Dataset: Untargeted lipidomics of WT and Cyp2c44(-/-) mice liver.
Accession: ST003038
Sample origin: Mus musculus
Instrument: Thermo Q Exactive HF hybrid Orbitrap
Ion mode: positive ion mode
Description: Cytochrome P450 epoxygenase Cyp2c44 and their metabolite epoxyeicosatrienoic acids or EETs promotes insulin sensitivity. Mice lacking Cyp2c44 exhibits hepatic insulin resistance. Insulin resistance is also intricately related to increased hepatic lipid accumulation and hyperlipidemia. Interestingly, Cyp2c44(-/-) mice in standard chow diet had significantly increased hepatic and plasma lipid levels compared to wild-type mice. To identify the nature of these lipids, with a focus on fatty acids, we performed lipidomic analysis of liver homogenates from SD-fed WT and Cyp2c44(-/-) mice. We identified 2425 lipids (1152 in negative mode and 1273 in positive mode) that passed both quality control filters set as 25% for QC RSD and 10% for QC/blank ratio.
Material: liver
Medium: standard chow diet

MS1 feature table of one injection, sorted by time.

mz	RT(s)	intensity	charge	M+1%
784.492	460	2.4e6	1	46
808.549	460	2.3e6	-	-
498.451	460	2.1e6	-	-
682.490	460	2.0e6	1	49
571.472	460	1.8e6	-	-
527.446	460	1.4e6	-	-
645.471	460	1.4e6	1	50
776.527	460	1.3e6	-	-
315.232	460	1.2e6	-	-
690.531	460	1.2e6	-	-
648.486	460	1.1e6	-	-
575.461	460	1.1e6	-	-
207.138	460	1.1e6	-	-
608.454	460	1.1e6	-	-
656.581	460	1.0e6	-	-
610.469	460	1.0e6	-	-
611.469	460	1.0e6	-	-
870.627	460	9.8e5	-	-
589.485	460	9.0e5	-	-
814.561	460	8.2e6	1	51
347.185	460	7.7e6	1	21
603.426	460	6.7e6	1	41
862.561	460	6.4e6	1	59
752.524	460	6.2e6	1	52
792.577	460	5.8e6	1	49
612.557	460	2.7e6	1	36
677.428	460	2.1e6	-	-
801.548	460	2.0e6	-	-
650.500	460	2.0e6	1	37
671.491	460	1.9e6	-	-
592.493	460	1.8e6	-	-
647.486	460	1.6e6	-	-
611.430	460	1.6e6	-	-
661.430	460	1.6e6	1	50
405.785	460	1.5e6	2	52
624.518	460	1.5e6	1	53
746.538	460	1.4e6	-	-
760.526	460	1.3e6	-	-
627.462	460	1.2e6	-	-
840.614	460	1.1e6	-	-
205.637	460	1.1e6	-	-
363.289	460	1.1e6	-	-
587.500	460	1.1e6	-	-
810.604	460	1.1e6	-	-
215.179	460	1.0e6	-	-
693.398	460	9.9e5	-	-
629.476	460	9.8e5	-	-
748.551	460	9.1e5	-	-
812.545	461	9.3e6	1	48
780.556	461	7.7e6	1	50
420.404	461	5.7e6	-	-
844.605	461	3.0e6	1	47
762.473	461	2.7e6	-	-
880.645	461	2.7e6	-	-
856.576	461	1.9e6	-	-
613.445	461	1.9e6	-	-
659.451	461	1.3e6	-	-
738.508	461	1.2e6	1	53
458.383	461	1.2e6	-	-
496.339	461	1.2e6	-	-
740.526	461	1.2e6	-	-
874.585	461	1.1e6	-	-
750.509	461	9.7e5	-	-
597.451	461	9.7e5	-	-
488.394	461	9.3e5	-	-
765.527	461	9.2e5	-	-
425.360	462	8.7e6	1	24
582.546	462	7.4e6	1	37
471.286	462	5.3e6	1	29
928.628	462	5.1e6	-	-
273.228	462	3.5e6	-	-
660.512	462	2.6e6	-	-
872.575	462	2.6e6	-	-
887.638	462	2.5e6	1	52
726.508	462	2.4e6	1	45
836.584	462	2.1e6	1	47
423.347	462	1.7e6	-	-
406.331	462	1.7e6	-	-
806.571	462	1.6e6	1	66
585.414	462	1.5e6	-	-
832.586	462	1.4e6	-	-
565.519	462	1.2e6	-	-
688.464	462	9.2e5	-	-
621.436	463	9.3e6	1	39
654.494	463	4.6e6	1	42
686.485	463	4.0e6	1	39
299.200	463	3.4e6	1	24
1070.786	463	3.0e6	1	70
650.536	463	2.6e6	-	-
664.479	463	2.3e6	1	53
615.499	463	1.7e6	-	-
652.588	463	1.4e6	1	47
317.211	463	1.4e6	-	-
882.684	463	6.4e6	1	56
670.490	463	3.6e6	-	-
627.361	463	1.2e6	-	-
289.216	463	1.2e6	-	-
513.430	463	1.2e6	-	-
662.499	463	1.0e6	-	-
519.513	464	2.5e6	1	44
906.574	464	2.3e6	1	61
537.524	464	2.3e6	-	-
455.328	464	1.7e6	-	-
489.312	464	1.4e6	-	-
624.557	464	1.1e6	-	-
538.520	464	1.0e6	-	-
293.174	464	9.9e5	-	-
466.461	464	9.7e5	-	-
506.338	464	9.3e5	-	-
716.466	465	1.6e6	-	-
668.618	465	1.3e6	1	53
619.457	465	1.1e6	-	-
320.207	465	1.0e6	-	-
272.149	465	1.0e6	-	-
346.222	465	1.0e6	-	-
788.547	466	5.5e6	1	48
762.508	466	4.1e6	1	49
888.577	466	3.4e6	1	65
564.535	466	3.3e6	-	-
362.217	466	2.5e6	-	-
665.433	467	6.4e6	-	-
454.388	467	4.1e6	1	33
824.544	467	1.9e6	1	63
710.455	467	1.8e6	1	57
314.305	467	1.6e6	-	-
594.582	467	1.4e6	-	-
297.279	467	1.2e6	-	-
738.508	467	1.1e6	-	-
810.508	468	8.1e6	1	56
812.581	468	7.9e6	1	51
482.492	468	2.9e6	1	29
764.523	468	2.4e6	1	47
603.461	468	1.8e6	-	-
622.577	468	1.2e6	-	-
924.561	469	7.8e6	1	54
552.534	469	7.5e6	1	40
814.559	469	6.2e6	1	50
806.534	469	5.7e6	1	53
702.508	469	4.0e6	1	43
315.195	469	3.7e6	1	26
808.548	469	3.1e6	-	-
902.578	469	2.0e6	1	48
885.550	469	2.0e6	-	-
255.174	469	1.9e6	-	-
782.576	469	1.8e6	-	-
920.587	469	1.7e6	1	56
756.519	469	1.3e6	1	60
1084.799	469	1.3e6	-	-
480.405	469	1.3e6	-	-
463.378	469	1.3e6	-	-
758.534	469	1.2e6	-	-
666.459	469	9.5e5	-	-
539.445	469	8.2e6	1	42
636.519	469	2.7e6	-	-
571.472	469	1.8e6	-	-
640.587	469	1.3e6	1	43
802.540	470	7.4e6	-	-
570.546	470	4.2e6	1	37
752.523	470	3.8e6	1	44
472.399	470	3.0e6	-	-
333.206	470	2.6e6	-	-
836.542	470	1.7e6	1	70
700.499	470	1.7e6	-	-
812.546	470	1.5e6	1	70
581.457	470	1.2e6	-	-
634.505	470	1.1e6	-	-
632.490	470	1.1e6	-	-
568.458	470	1.0e6	-	-
594.450	471	4.5e6	1	38
444.994	471	2.7e6	-	-
712.471	471	2.5e6	1	53
760.492	471	2.4e6	1	36
449.717	471	2.4e6	-	-
592.469	471	1.8e6	-	-
908.699	471	1.5e6	1	60
746.534	471	1.5e6	-	-
605.480	471	1.5e6	-	-
648.520	471	1.4e6	-	-
850.252	471	1.1e6	1	81
796.550	472	8.9e6	1	52
267.211	472	6.0e6	1	26
803.600	472	4.7e6	1	39
339.289	472	4.6e6	1	23
385.273	472	4.2e6	1	28
638.534	472	3.2e6	1	33
447.182	472	2.6e6	-	-
858.528	472	2.4e6	1	55
599.446	472	1.8e6	-	-
576.464	472	1.7e6	-	-
567.478	472	1.6e6	-	-
468.477	472	1.6e6	-	-
521.436	472	1.1e6	-	-
538.482	472	1.0e6	-	-
1112.767	472	5.7e6	1	82
566.455	472	3.9e6	1	27
864.577	472	2.3e6	1	58
492.405	472	2.2e6	-	-
641.375	472	2.1e6	1	39
484.470	472	1.9e6	1	36
846.567	472	1.6e6	-	-
